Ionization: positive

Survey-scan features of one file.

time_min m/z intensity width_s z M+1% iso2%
2.69 146.059 7.1e1 3 - - -
2.71 221.115 3.4e1 2 - - -
2.71 128.950 6.7e1 39 - - -
2.71 186.956 5.8e1 19 - - -
2.71 279.099 4.1e1 2 - - -
2.73 449.219 8.7e1 3 - - -
2.75 282.974 5.8e1 4 - - -
2.75 182.045 3.2e1 3 - - -
2.82 220.078 4.7e1 5 - - -
2.82 439.214 3.9e1 3 - - -
2.83 170.098 8.2e1 2 - - -
2.83 424.099 5.2e1 4 - - -
2.83 455.051 3.4e1 3 - - -
2.84 292.008 3.8e1 3 - - -
2.88 154.989 3.5e1 6 - - -
2.90 194.139 1.3e2 3 - - -
2.90 128.141 4.2e1 3 - - -
2.93 361.020 7.1e1 3 - - -
2.93 332.076 4.6e1 4 - - -
2.93 146.062 1.2e2 3 - - -
2.93 710.199 7.3e1 2 - - -
2.94 219.075 1.1e2 3 - - -
3.02 239.145 6.1e1 4 - - -
3.07 471.187 3.7e1 2 - - -
3.09 475.979 4.9e1 2 - - -
3.09 111.019 4.0e1 35 - - -
3.09 324.090 4.3e1 3 - - -
3.10 532.154 7.3e1 3 - - -
3.11 268.098 5.4e1 3 - - -
3.12 111.978 3.8e1 9 - - -
3.13 392.142 1.1e2 4 - - -
3.15 334.032 1.1e2 3 - - -
3.15 117.090 7.7e1 2 - - -
3.15 379.067 6.7e1 4 - - -
3.15 703.201 6.2e1 2 - - -
3.15 363.103 4.8e1 2 - - -
3.15 332.024 4.6e1 3 - - -
3.15 235.141 4.2e1 4 - - -
3.18 186.955 6.0e1 29 - - -
3.18 130.007 4.9e1 51 - - -
3.21 113.963 1.4e2 63 - - -
3.21 413.135 6.8e1 2 1 19 -
3.23 191.032 1.1e2 2 - - -
3.24 189.073 1.1e2 3 - - -
3.25 182.974 3.4e1 4 - - -
3.28 131.048 5.9e1 2 - - -
3.31 158.001 1.0e2 61 - - -
3.31 102.013 4.6e1 23 - - -
3.32 426.134 1.4e2 3 - - -
3.34 798.129 1.4e2 4 - - -
3.34 1534.260 1.3e2 2 - - -
3.34 234.095 1.2e2 4 - - -
3.34 518.075 8.9e1 3 - - -
3.34 438.116 8.7e1 6 - - -
3.34 962.184 5.5e1 3 - - -
3.34 573.150 5.3e1 3 - - -
3.35 138.126 1.3e2 3 - - -
3.35 960.183 1.3e2 2 - - -
3.35 252.492 1.2e2 2 - - -
3.35 306.024 6.6e1 3 - - -
3.35 436.144 6.5e1 4 - - -
3.35 136.110 6.2e1 3 - - -
3.35 942.179 6.0e1 3 - - -
3.35 1482.338 5.9e1 2 - - -
3.35 800.128 5.0e1 3 - - -
3.35 748.141 4.9e1 3 - - -
3.35 1046.143 3.8e1 3 - - -
3.35 179.109 3.8e1 2 - - -
3.35 420.107 3.7e1 3 - - -
3.36 204.122 1.3e2 4 - - -
3.36 496.114 5.9e1 2 - - -
3.36 943.171 3.7e1 3 - - -
3.37 817.176 6.4e1 3 - - -
3.37 753.083 5.8e1 2 - - -
3.37 511.138 4.2e1 5 - - -
3.37 368.100 4.8e1 3 - - -
3.37 190.047 4.4e1 2 - - -
3.37 239.047 4.1e1 2 - - -
3.37 503.976 3.3e1 3 - - -
3.38 422.019 1.1e2 3 - - -
3.42 353.998 6.1e1 4 - - -
3.43 225.073 1.3e2 2 - - -
3.43 440.036 1.1e2 3 1 37 -
3.43 193.082 9.3e1 3 - - -
3.43 404.156 6.5e1 2 - - -
3.43 161.059 5.4e1 2 - - -
3.47 655.200 8.8e1 3 - - -
3.48 186.952 5.7e1 5 - - -
3.48 141.958 7.8e1 14 - - -
3.50 111.982 3.2e1 9 - - -
3.51 249.085 1.5e2 4 - - -
3.53 225.037 3.6e1 2 - - -
3.54 369.111 4.7e1 5 - - -
3.56 355.098 4.7e1 3 - - -
3.57 757.212 9.6e1 5 - - -
3.57 279.130 4.2e1 3 - - -
3.58 113.020 3.2e1 2 - - -
3.61 466.132 9.0e1 2 - - -
3.62 102.012 4.5e1 26 - - -
3.63 186.956 6.0e1 22 - - -
3.72 532.188 6.2e1 3 - - -
3.74 141.957 8.1e1 17 - - -
3.74 795.137 6.3e1 4 - - -
3.74 648.067 6.0e1 4 - - -
3.74 649.081 5.8e1 4 - - -
3.74 835.153 3.4e1 2 - - -
3.76 364.121 1.3e2 4 - - -
3.80 521.192 4.4e1 4 - - -
3.81 398.181 1.4e2 3 - - -
3.82 236.130 9.7e1 2 - - -
3.83 369.112 1.1e2 3 - - -
3.83 418.162 9.4e1 3 - - -
3.83 174.967 6.9e1 4 - - -
3.83 415.081 6.2e1 2 - - -
3.83 774.244 5.4e1 2 - - -
3.83 227.077 5.2e1 3 - - -
3.83 349.068 5.0e1 3 - - -
3.83 662.112 3.8e1 3 - - -
3.83 426.079 3.8e1 3 - - -
3.84 325.110 1.4e2 2 - - -
3.84 487.048 1.3e2 4 - - -
3.84 773.250 1.2e2 2 - - -
3.84 792.226 1.1e2 2 - - -
3.84 1059.245 1.1e2 2 - - -
3.84 414.078 9.4e1 3 2 58 -
3.84 432.177 7.7e1 2 - - -
3.84 994.253 7.6e1 2 1 43 -
3.84 599.153 7.2e1 2 - - -
3.84 145.047 6.8e1 3 - - -
3.84 1187.326 6.8e1 2 - - -
3.84 373.114 6.6e1 4 - - -
3.84 1379.372 6.1e1 2 - - -
3.84 378.113 6.0e1 3 - - -
3.84 792.713 5.8e1 2 - - -
3.84 573.135 4.6e1 2 - - -
3.84 668.110 3.4e1 2 - - -
3.85 233.083 4.8e1 4 - - -
3.86 889.157 3.5e1 3 - - -
3.87 449.100 8.4e1 2 - - -
3.88 558.187 1.2e2 3 - - -
3.88 161.076 9.1e1 3 - - -
3.88 479.074 7.5e1 3 - - -
3.88 382.097 6.9e1 4 - - -
3.88 1011.055 4.5e1 3 - - -
3.88 403.116 4.1e1 6 - - -
3.89 319.140 1.2e2 3 - - -
3.89 383.116 6.4e1 3 - - -
3.89 453.034 6.1e1 2 - - -
3.89 633.148 3.3e1 4 - - -
3.89 517.022 3.2e1 3 - - -
3.90 423.079 8.1e1 4 1 42 -
3.90 177.077 4.5e1 3 - - -
3.91 266.121 7.8e1 3 - - -
3.91 175.112 4.3e1 3 - - -
3.92 355.174 1.1e2 2 - - -
3.95 182.971 3.9e1 5 - - -
3.97 411.084 1.4e2 3 - - -
3.97 595.166 3.6e1 4 - - -
3.97 208.068 1.5e2 3 - - -
3.97 418.165 1.4e2 3 - - -
3.97 795.227 1.4e2 3 1 33 -
3.97 525.192 7.1e1 3 - - -
3.97 827.171 6.3e1 3 - - -
3.97 826.148 3.7e1 2 - - -
3.97 811.187 3.6e1 4 - - -
3.97 320.016 3.5e1 5 - - -
3.97 412.082 3.3e1 5 - - -
3.98 386.114 1.1e2 3 1 35 -
3.98 432.181 9.4e1 4 - - -
3.98 175.039 6.3e1 3 - - -
3.98 223.055 3.7e1 4 - - -
4.02 207.134 1.2e2 3 1 16 -
4.02 428.158 3.6e1 3 - - -
4.04 154.987 3.5e1 9 - - -
4.06 379.092 8.3e1 4 - - -
4.07 448.150 4.1e1 4 - - -
4.08 460.152 1.5e2 3 1 28 -
4.08 757.212 3.5e1 4 - - -
4.10 141.958 7.7e1 67 - - -
4.10 102.014 4.9e1 24 - - -
4.10 111.983 3.3e1 12 - - -
4.12 538.185 6.3e1 3 - - -
4.14 416.186 6.3e1 3 - - -
4.17 608.148 3.6e1 2 - - -
4.18 207.061 8.2e1 4 - - -
4.18 757.218 5.0e1 4 - - -
4.18 189.047 3.3e1 2 - - -
4.19 193.046 8.0e1 3 1 23 -
4.21 484.177 9.5e1 3 - - -
4.24 918.123 5.2e1 3 - - -
4.24 102.011 3.8e1 11 - - -
4.25 622.114 6.2e1 4 - - -
4.25 695.079 3.9e1 4 - - -
4.26 487.028 7.5e1 4 1 28 -
4.26 971.206 6.7e1 3 - - -
4.26 617.139 5.4e1 3 - - -
4.26 623.114 4.4e1 4 - - -
4.26 1189.337 3.5e1 4 - - -
4.27 340.154 1.1e2 4 - - -
4.27 162.053 9.8e1 3 - - -
